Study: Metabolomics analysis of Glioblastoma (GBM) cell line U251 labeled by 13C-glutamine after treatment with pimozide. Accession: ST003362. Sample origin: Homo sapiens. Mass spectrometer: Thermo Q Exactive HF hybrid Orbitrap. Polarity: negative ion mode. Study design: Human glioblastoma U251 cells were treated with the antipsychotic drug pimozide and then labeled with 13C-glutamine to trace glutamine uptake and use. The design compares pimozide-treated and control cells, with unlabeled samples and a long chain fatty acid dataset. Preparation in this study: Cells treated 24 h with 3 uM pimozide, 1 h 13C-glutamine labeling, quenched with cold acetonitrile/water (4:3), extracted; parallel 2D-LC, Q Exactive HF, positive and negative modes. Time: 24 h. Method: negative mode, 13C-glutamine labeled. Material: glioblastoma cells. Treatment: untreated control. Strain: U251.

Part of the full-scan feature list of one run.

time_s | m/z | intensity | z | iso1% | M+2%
74 | 440.680 | 2.4e5 | - | - | -
74 | 128.892 | 2.4e5 | - | - | -
74 | 282.065 | 2.5e5 | - | - | -
74 | 213.078 | 1.9e5 | - | - | -
74 | 384.718 | 6.5e5 | - | - | -
74 | 278.829 | 3.6e5 | - | - | -
74 | 382.721 | 3.5e5 | - | - | -
74 | 189.088 | 2.9e5 | - | - | -
74 | 228.813 | 2.8e5 | - | - | -
74 | 274.792 | 2.3e5 | - | - | -
74 | 130.889 | 2.3e5 | - | - | -
74 | 127.051 | 1.6e6 | - | - | -
74 | 196.028 | 3.7e5 | - | - | -
74 | 294.824 | 2.4e5 | - | - | -
74 | 172.831 | 2.3e5 | - | - | -
74 | 460.647 | 2.0e5 | - | - | -
75 | 252.054 | 3.7e5 | - | - | -
75 | 166.860 | 3.2e5 | - | - | -
75 | 411.895 | 3.1e5 | - | - | -
75 | 391.958 | 2.9e5 | - | - | -
75 | 261.072 | 1.3e6 | - | - | -
75 | 351.940 | 1.2e6 | - | - | -
75 | 353.937 | 5.2e5 | - | - | -
75 | 409.899 | 3.7e5 | - | - | -
75 | 118.931 | 2.9e5 | - | - | -
75 | 111.020 | 5.8e5 | - | - | -
75 | 210.992 | 4.3e5 | - | - | -
75 | 218.874 | 4.2e5 | - | - | -
75 | 159.860 | 2.4e5 | - | - | -
75 | 317.110 | 2.3e5 | - | - | -
75 | 536.068 | 2.1e5 | - | - | -
75 | 156.916 | 1.9e5 | - | - | -
75 | 500.635 | 2.1e5 | - | - | -
75 | 127.870 | 2.9e5 | - | - | -
75 | 209.834 | 4.2e5 | - | - | -
75 | 329.959 | 3.0e5 | - | - | -
75 | 179.841 | 2.5e5 | - | - | -
75 | 121.944 | 2.4e5 | - | - | -
75 | 75.009 | 1.3e6 | - | - | -
75 | 205.840 | 1.2e6 | - | - | -
75 | 207.837 | 1.0e6 | - | - | -
75 | 203.799 | 4.5e5 | - | - | -
75 | 125.873 | 4.5e5 | - | - | -
75 | 220.871 | 3.4e5 | - | - | -
75 | 276.833 | 2.9e5 | - | - | -
76 | 180.900 | 3.1e5 | - | - | -
76 | 160.915 | 2.9e5 | - | - | -
76 | 170.944 | 2.6e5 | - | - | -
76 | 515.788 | 2.3e5 | - | - | -
76 | 457.829 | 3.1e5 | - | - | -
76 | 83.025 | 2.1e5 | - | - | -
76 | 517.785 | 1.9e5 | - | - | -
76 | 233.078 | 1.1e6 | - | - | -
76 | 341.911 | 6.9e5 | - | - | -
76 | 343.908 | 3.6e5 | - | - | -
76 | 291.083 | 3.1e5 | - | - | -
76 | 343.995 | 2.6e5 | - | - | -
76 | 363.894 | 2.5e5 | - | - | -
76 | 459.826 | 2.4e5 | - | - | -
76 | 357.885 | 2.2e5 | - | - | -
76 | 528.942 | 2.2e5 | - | - | -
76 | 343.091 | 1.8e5 | - | - | -
76 | 339.914 | 5.3e5 | - | - | -
76 | 472.981 | 4.3e5 | - | - | -
76 | 401.915 | 3.7e5 | - | - | -
76 | 403.912 | 3.0e5 | - | - | -
76 | 285.997 | 2.8e5 | - | - | -
76 | 345.953 | 2.4e5 | - | - | -
76 | 588.898 | 2.4e5 | - | - | -
76 | 307.932 | 2.2e5 | - | - | -
76 | 417.019 | 2.1e5 | - | - | -
76 | 245.979 | 1.5e6 | - | - | -
76 | 114.056 | 1.4e6 | - | - | -
76 | 190.018 | 1.2e6 | - | - | -
76 | 355.067 | 1.2e6 | - | - | -
76 | 198.049 | 9.5e5 | - | - | -
76 | 247.976 | 8.9e5 | - | - | -
76 | 283.954 | 7.8e5 | - | - | -
76 | 305.935 | 7.8e5 | - | - | -
76 | 413.025 | 7.7e5 | - | - | -
76 | 303.938 | 7.7e5 | - | - | -
76 | 357.064 | 7.4e5 | - | - | -
76 | 415.022 | 7.0e5 | - | - | -
76 | 343.956 | 4.5e5 | - | - | -
76 | 307.980 | 4.2e5 | - | - | -
76 | 470.983 | 3.9e5 | - | - | -
76 | 530.939 | 3.7e5 | - | - | -
76 | 112.052 | 3.2e5 | - | - | -
76 | 299.105 | 3.0e5 | - | - | -
76 | 250.021 | 3.0e5 | - | - | -
76 | 474.979 | 2.7e5 | - | - | -
76 | 475.025 | 2.5e5 | - | - | -
76 | 223.997 | 2.5e5 | - | - | -
76 | 477.023 | 2.2e5 | - | - | -
76 | 523.076 | 2.2e5 | - | - | -
76 | 145.999 | 2.1e5 | - | - | -
76 | 544.094 | 2.1e5 | - | - | -
76 | 239.928 | 2.0e5 | - | - | -
76 | 361.897 | 2.0e5 | - | - | -
76 | 483.009 | 1.9e5 | - | - | -
